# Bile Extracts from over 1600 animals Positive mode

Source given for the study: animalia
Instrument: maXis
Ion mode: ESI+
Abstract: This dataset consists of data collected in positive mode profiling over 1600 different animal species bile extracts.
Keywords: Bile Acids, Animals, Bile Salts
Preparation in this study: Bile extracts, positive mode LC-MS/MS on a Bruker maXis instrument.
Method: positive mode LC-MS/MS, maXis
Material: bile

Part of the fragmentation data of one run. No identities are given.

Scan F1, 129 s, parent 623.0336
# intense [>30%]
623.0318, 540.0060, 477.9893
# moderate [5-30%]
558.0152, 393.9705, 455.9904, 475.9921, 415.9709, 413.9757, 541.0057, 331.9516, 351.9577, 289.9433, 457.9847, 291.9367, 287.9450
# faint [<5%]
353.9533, 559.0123, 329.9567, 395.9617, 311.9474, 290.9292, 478.9706, 371.9648, 416.9639, 269.9420, 247.9319, 274.9331, 349.9613

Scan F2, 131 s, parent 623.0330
# intense [>30%]
540.0067, 623.0336, 477.9884
# moderate [5-30%]
558.0161, 393.9710, 475.9951, 455.9850, 413.9764, 541.0119, 415.9680, 331.9513, 351.9601, 457.9853, 287.9494, 289.9433, 291.9377
# faint [<5%]
353.9542, 333.9528, 125.9936, 395.9676, 478.9893, 269.9308, 329.9604, 559.0220, 309.9491, 290.9275, 391.9719, 416.9675, 352.9483

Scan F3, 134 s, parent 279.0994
# intense [>30%]
215.0808
# moderate [5-30%]
243.0753, 162.0562, 109.1022, 134.0627, 147.0819, 187.0869, 216.0874, 161.0986, 126.0278, 129.0726, 279.0990, 133.1041, 205.0676, 201.0605, 217.0996, 206.0773, 244.0697, 136.0664, 150.0553, 261.0982
# faint [<5%]
148.0817, 151.1148, 261.1258, 106.0591, 113.0759, 235.0796, 131.0852, 161.0692, 189.0975, 100.0438, 188.0934, 233.0886, 123.0767, 125.0967, 201.0992

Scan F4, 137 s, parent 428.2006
# intense [>30%]
184.0740, 104.1100
# moderate [5-30%]
428.2033, 125.0021, 185.0812, 121.0687, 182.0831, 288.1283, 204.1180, 139.0790
# faint [<5%]
153.1097, 166.0607, 196.0817, 227.1382, 98.9933, 349.1894, 155.1193, 147.0590, 164.0689, 396.1572, 144.1039, 151.1201, 234.0875, 161.0988, 98.0112, 151.0640, 152.0576, 187.1135, 233.1377, 219.0946, 136.0391, 288.1697, 148.0101, 183.0335, 296.0771, 163.1021

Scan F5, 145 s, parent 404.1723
# intense [>30%]
126.0239
# moderate [5-30%]
281.1371, 155.0840, 183.1203, 148.0045, 97.0706, 225.1277, 131.0899, 277.1446, 260.1533, 169.0995, 250.0751, 147.0745, 199.1175, 222.0863, 185.0955, 192.1005, 179.0801, 145.1061, 135.0770, 313.0940, 161.0973, 185.0820, 208.1295, 117.0765, 201.1326, 157.1005, 167.0819, 197.1211, 312.0904, 236.1289, 259.1308, 196.1292, 95.0535, 129.0702, 138.0542

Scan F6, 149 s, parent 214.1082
# intense [>30%]
136.0782, 185.0720
# moderate [5-30%]
137.0800, 150.0956, 151.0764, 152.0744, 167.0587, 164.0731, 186.0772, 108.0860
# faint [<5%]
140.0459, 134.0654, 123.0815, 141.0766, 109.0844, 148.0772, 119.0507, 165.0458, 212.0928, 151.9568

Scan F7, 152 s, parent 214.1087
# intense [>30%]
136.0785
# moderate [5-30%]
185.0711, 137.0819, 151.0770, 164.0761, 108.0842, 150.0907, 123.0802

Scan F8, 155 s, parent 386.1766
# intense [>30%]
126.0243, 218.1550
# moderate [5-30%]
134.0615, 259.0753, 200.1431, 133.0896, 133.1000, 260.1633, 161.0973, 177.1110, 151.1133, 108.0140, 191.0883, 146.0987, 276.1238, 128.0250, 204.0396, 133.0659, 174.0937, 243.1591, 294.1371, 139.0845, 220.0606, 134.0937, 135.0808, 277.1324, 123.1133, 219.1597, 132.0680, 299.1109, 147.0880
# faint [<5%]
367.1700, 367.1423, 95.0523, 105.0749, 171.0780

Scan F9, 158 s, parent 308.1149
# intense [>30%]
137.0975, 165.0934, 126.0227
# moderate [5-30%]
123.0841, 109.1035, 138.0996, 262.1102, 124.0907, 163.0731, 184.0058, 166.0972, 136.0784, 147.0814, 204.0472, 95.0909, 119.0850, 186.1195, 120.0940, 241.1004, 213.1112, 137.0668, 221.0921, 206.0873, 135.0811, 166.0468, 260.1183, 121.0640, 138.0524, 288.1353, 264.1729, 120.0347, 146.0612, 120.0472, 190.0842, 138.0803, 228.1211

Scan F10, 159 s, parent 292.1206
# intense [>30%]
259.1098
# moderate [5-30%]
149.1069, 150.1262, 260.1036, 178.1466, 231.0803, 126.0235, 166.1229, 177.1376, 200.0796, 163.1194, 135.0932, 275.1349, 150.0577, 119.0919, 275.0982, 151.1345, 137.0912, 162.0617, 244.0865, 261.1161
# faint [<5%]
149.0680, 233.0621, 163.0853, 190.0862, 218.0744, 179.1555, 230.0557, 229.1005, 202.0910, 259.0302, 146.0975, 139.1144, 161.0737, 175.1039, 177.1163

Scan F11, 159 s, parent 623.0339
# intense [>30%]
540.0062, 623.0328, 477.9890, 558.0179
# moderate [5-30%]
393.9713, 475.9923, 455.9855, 415.9710, 331.9551, 413.9750, 541.0103, 351.9598, 289.9429, 457.9833, 269.9379, 333.9484, 287.9486, 478.9888
# faint [<5%]
353.9532, 329.9574, 290.9295, 373.9667, 311.9497, 291.9399, 245.9366, 395.9641, 391.9760, 559.0184, 125.9939, 349.9626, 309.9502, 371.9651, 247.9340, 352.9473

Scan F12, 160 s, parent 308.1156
# intense [>30%]
137.0989, 165.0925, 109.1043
# moderate [5-30%]
204.0443, 306.1346, 218.0742, 124.0868, 147.0785, 95.0471, 126.0190, 120.0892, 184.0066, 135.0802, 218.0434, 121.0667, 110.1046, 179.0635, 147.0475, 260.1308, 176.1047, 160.0737, 166.0972, 212.0880, 162.0611, 288.1240, 107.0528, 231.0925, 275.0883, 241.1099, 186.0264, 155.0708, 222.1075, 236.1357, 164.0743, 259.1250, 174.0973

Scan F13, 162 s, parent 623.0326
# intense [>30%]
623.0316, 540.0054, 477.9904, 558.0169
# moderate [5-30%]
475.9912, 393.9712, 455.9865, 415.9723, 413.9767, 541.0076, 331.9519, 351.9627, 289.9432, 457.9844, 373.9655
# faint [<5%]
311.9489, 125.9937, 395.9637, 291.9408, 290.9289, 333.9489, 478.9923, 269.9381

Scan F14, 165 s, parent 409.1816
# intense [>30%]
409.1821
# moderate [5-30%]
264.1595, 137.0649
# faint [<5%]
105.0734, 407.1955, 145.1048, 164.0691, 241.0964, 231.0718, 163.0719, 126.0275, 124.0797, 238.1030, 95.0929, 218.0438, 307.2032, 238.1369, 178.1117, 193.1394, 349.1853, 230.1178, 108.0029, 285.0839, 246.0870, 136.0499, 142.0788, 152.0364, 286.1284, 122.0664, 257.0789, 258.0781, 283.1447, 350.1803, 143.0922, 166.0603, 258.0540

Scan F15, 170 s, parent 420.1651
# intense [>30%]
295.1505
# moderate [5-30%]
251.0326, 191.1066, 227.0925, 296.1552, 148.0056, 294.1667, 149.0987, 126.0214, 295.1993, 175.0736, 233.1126, 295.0764
# faint [<5%]
197.0812, 300.0746, 252.0381, 205.1209, 193.1265, 147.0786, 105.0732, 358.1283, 181.0978, 215.1107, 202.1260

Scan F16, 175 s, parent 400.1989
# intense [>30%]
126.0237
# moderate [5-30%]
294.1357, 133.1030, 151.1118, 276.1253, 243.1604, 123.1192, 187.1356
# faint [<5%]
108.0141, 107.0884, 128.0210

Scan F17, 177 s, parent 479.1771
# intense [>30%]
307.1646
# moderate [5-30%]
232.1337, 308.1667, 208.1325, 250.1454, 264.1089, 204.1407, 182.1563
# faint [<5%]
265.1159, 206.1553, 126.0213

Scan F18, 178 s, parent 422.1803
# intense [>30%]
297.1662
# moderate [5-30%]
298.1685, 148.0067, 126.0258, 296.1812
# faint [<5%]
215.0868, 295.1448, 164.1073, 205.1231, 173.0999, 181.0909, 241.0981, 145.0990, 206.1270, 155.0874, 193.1218, 233.1168, 250.1371, 197.1349, 169.1046, 275.1411, 190.0843, 108.0079, 234.1175, 137.0628, 159.0901, 295.1189, 222.0746, 384.1217, 151.1110, 318.1269, 192.1399, 175.1134, 189.0893, 121.0675, 184.0640

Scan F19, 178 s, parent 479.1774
# intense [>30%]
307.1640
# moderate [5-30%]
264.1121, 232.1337, 308.1656, 265.1173, 162.0925, 204.1394, 206.1579
# faint [<5%]
356.1467, 292.1909, 126.0255, 250.1425, 222.1538, 189.0816, 208.1362

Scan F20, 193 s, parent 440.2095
# intense [>30%]
126.0223, 437.2397, 438.2408
# moderate [5-30%]
119.0876, 250.1808, 157.1047, 181.1018, 131.0879, 147.0836, 183.1171, 105.0730, 187.1137, 199.1125, 107.0890, 169.1059, 145.1044, 161.0977, 213.1259, 235.1487, 135.0819, 173.0968, 209.1349, 171.1191, 155.0889, 279.1722, 143.0846, 195.1196, 251.1801, 185.1345, 133.1016, 108.0140, 189.1287, 137.0959, 117.0727, 129.0717, 149.0962

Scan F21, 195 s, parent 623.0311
# intense [>30%]
540.0049, 623.0316, 477.9865, 558.0165
# moderate [5-30%]
475.9939, 393.9722, 455.9868, 413.9781, 415.9699, 331.9557, 541.0113, 351.9592, 457.9798, 287.9476
# faint [<5%]
289.9422, 290.9285, 373.9634, 329.9557, 559.0178, 291.9392, 478.9907, 395.9637, 333.9509, 352.9396, 353.9527, 126.0259, 476.9973, 125.9935, 269.9371, 309.9492

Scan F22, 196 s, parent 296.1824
# intense [>30%]
133.0886, 177.1142
# moderate [5-30%]
239.1542, 161.0993, 183.1132, 278.1794, 221.1323, 115.0786, 134.0924, 191.1152, 219.0829, 195.1227, 151.0988, 296.1855, 189.0916, 191.1400, 159.0796, 206.0900, 161.0755
# faint [<5%]
246.0999, 184.1144, 124.0842, 192.0699, 203.1306, 281.1482, 220.1265, 206.1121, 262.0859, 151.1240, 236.1036, 180.0710, 107.0651, 262.1214, 194.0844, 189.0702, 102.0716

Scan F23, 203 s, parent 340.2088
# intense [>30%]
133.0882, 126.0253, 236.1267, 177.1161
# moderate [5-30%]
175.1119, 302.1378, 190.1270, 239.1494, 189.1310, 102.0674, 300.0926, 149.1334, 191.1444, 149.0992, 217.1223, 134.0932, 175.1459, 320.1539, 167.1430, 208.1339, 153.1273, 179.1101, 128.0172, 178.1207, 195.1427, 206.1237, 131.0795, 166.1256, 147.0890, 108.0177, 124.0821
# faint [<5%]
95.0903, 161.0951, 193.1243, 199.1115, 171.1139

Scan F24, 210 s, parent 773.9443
# intense [>30%]
462.2647, 480.2754
# moderate [5-30%]
463.2679, 498.2857, 337.2507, 481.2786, 516.2963, 499.2885, 464.2667
# faint [<5%]
482.2772, 338.2543, 517.2997

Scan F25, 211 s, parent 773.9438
# intense [>30%]
462.2636, 480.2738
# moderate [5-30%]
463.2673, 498.2843, 337.2500, 481.2774, 516.2952, 499.2879, 464.2646
# faint [<5%]
338.2536, 482.2750, 517.2984

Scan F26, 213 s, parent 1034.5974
# intense [>30%]
462.2652, 480.2757, 498.2858, 463.2684
# moderate [5-30%]
481.2789, 516.2964, 337.2507, 499.2898, 1031.5918, 464.2664, 1032.5956
# faint [<5%]
482.2767, 517.2992, 500.2870, 338.2548

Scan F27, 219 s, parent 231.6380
# intense [>30%]
126.0239
# moderate [5-30%]
199.1477, 105.0719, 201.1669, 145.1017, 159.1189, 185.1342, 213.1622, 183.1132, 171.1199, 147.1196, 195.1168, 169.0991, 143.0816, 197.1279, 131.0889, 225.1647, 181.1014, 157.1012, 119.0880, 107.0850, 200.1517, 127.0257, 211.1458, 108.0113, 155.0887, 173.1317, 209.1359, 174.1356, 121.1020, 224.1602, 158.1014, 146.1059, 128.0196, 135.1167, 187.1503

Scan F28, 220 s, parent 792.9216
# intense [>30%]
462.2656, 480.2754
# moderate [5-30%]
463.2696, 337.2513, 498.2873, 500.2147, 481.2810, 464.2675, 554.2485
# faint [<5%]
499.2921, 516.2969, 518.2218, 338.2570, 319.2420

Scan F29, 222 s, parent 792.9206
# intense [>30%]
462.2663, 480.2750
# moderate [5-30%]
463.2700, 337.2510, 498.2870, 500.2130, 464.2666, 481.2798, 554.2454, 518.2240, 338.2564
# faint [<5%]
501.2175, 516.2980, 499.2910, 319.2393

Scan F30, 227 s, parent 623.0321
# intense [>30%]
540.0066, 623.0322, 477.9884, 558.0176
# moderate [5-30%]
393.9705, 475.9931, 455.9856, 413.9783, 415.9730, 331.9554, 541.0051, 351.9596, 289.9435, 457.9772, 329.9607, 478.9857, 373.9639
# faint [<5%]
290.9260, 333.9516, 353.9564, 559.0222, 291.9339, 269.9359, 125.9938, 494.0025, 416.9568, 352.9420, 395.9670, 204.9771, 309.9539, 411.9801, 248.9808, 349.9642, 354.9445

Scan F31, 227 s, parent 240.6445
# intense [>30%]
126.0242
# moderate [5-30%]
145.1034, 164.1088, 108.0132, 211.1502, 157.1031, 199.1517, 213.1638, 183.1183, 237.1644, 171.1192, 185.1329, 225.1649, 105.0725, 227.1800, 169.1032, 223.1499, 131.0881, 159.1160, 209.1345, 197.1375, 238.1735, 119.0880, 143.0894, 195.1195, 147.1185, 127.0278, 173.1328, 133.1026
# faint [<5%]
182.1156, 107.0900, 135.1186, 130.0788, 200.1539, 161.1343, 196.1278

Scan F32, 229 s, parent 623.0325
# intense [>30%]
623.0314, 540.0043, 477.9886, 558.0171
# moderate [5-30%]
393.9698, 475.9926, 455.9882, 413.9773, 415.9715, 331.9539, 541.0098, 351.9597, 457.9846, 333.9517, 478.9891
# faint [<5%]
559.0193, 289.9419, 329.9594, 287.9444, 353.9551, 290.9268, 395.9653

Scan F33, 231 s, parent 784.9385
# intense [>30%]
462.2669, 538.2809, 480.2770, 463.2728
# moderate [5-30%]
539.2858, 520.2690, 498.2867, 337.2521, 502.2572, 540.2794, 464.2704, 481.2764, 516.3022, 521.2721, 484.2543, 395.2548, 413.2605, 499.2930
# faint [<5%]
338.2503, 539.2100, 482.2738, 522.2689, 503.2536, 319.2287, 541.2794, 465.2754, 517.3006, 462.1400

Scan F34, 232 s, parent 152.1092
# intense [>30%]
137.0854, 136.0779
# moderate [5-30%]
122.0625, 108.0849, 152.1106, 138.0860, 110.0636
# faint [<5%]
118.0700, 107.0901, 117.0585

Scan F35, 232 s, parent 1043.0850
# intense [>30%]
462.2660, 498.2876, 480.2768, 538.2793, 516.2973
# moderate [5-30%]
463.2699, 1031.5968, 481.2808, 499.2904, 539.2845, 1032.6005, 517.3007, 1033.5959, 464.2617, 500.2860, 540.2775, 337.2510, 482.2745, 518.3027
# faint [<5%]
520.2751, 463.2115, 480.1842, 1034.6089

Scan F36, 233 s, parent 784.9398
# intense [>30%]
462.2680, 538.2791, 480.2771, 463.2709
# moderate [5-30%]
498.2886, 539.2823, 520.2684, 337.2527, 481.2785, 502.2647, 516.2997, 540.2822, 413.2666, 499.2896, 464.2793, 521.2676
# faint [<5%]
338.2523, 395.2574, 484.2468

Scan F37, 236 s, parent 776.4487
# intense [>30%]
462.2657, 480.2759, 463.2695
# moderate [5-30%]
498.2870, 337.2514, 481.2801, 516.2979, 464.2666, 499.2895
# faint [<5%]
338.2553, 482.2763, 517.3009

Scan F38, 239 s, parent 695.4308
# intense [>30%]
462.2651, 180.1400, 337.2504
# moderate [5-30%]
463.2643, 208.0618, 181.1450, 227.1481, 319.2422, 126.0238, 227.1816, 480.2692, 209.1365, 338.2547, 320.2379, 464.2668, 213.1622
# faint [<5%]
199.1498, 481.2874, 185.1315, 159.1184, 295.2018, 352.1614, 228.1485, 210.1293, 223.1473, 243.1726, 250.1053

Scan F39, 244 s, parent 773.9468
# intense [>30%]
462.2655, 480.2759, 463.2689
# moderate [5-30%]
498.2870, 337.2517, 481.2803, 516.2979, 464.2683, 499.2897
# faint [<5%]
338.2561, 482.2767, 517.3002

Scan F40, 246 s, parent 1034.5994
# intense [>30%]
462.2662, 480.2763, 463.2695
# moderate [5-30%]
498.2866, 481.2798, 337.2516, 464.2683, 499.2912, 516.2974
# faint [<5%]
482.2783, 338.2563, 1031.5927, 517.3011
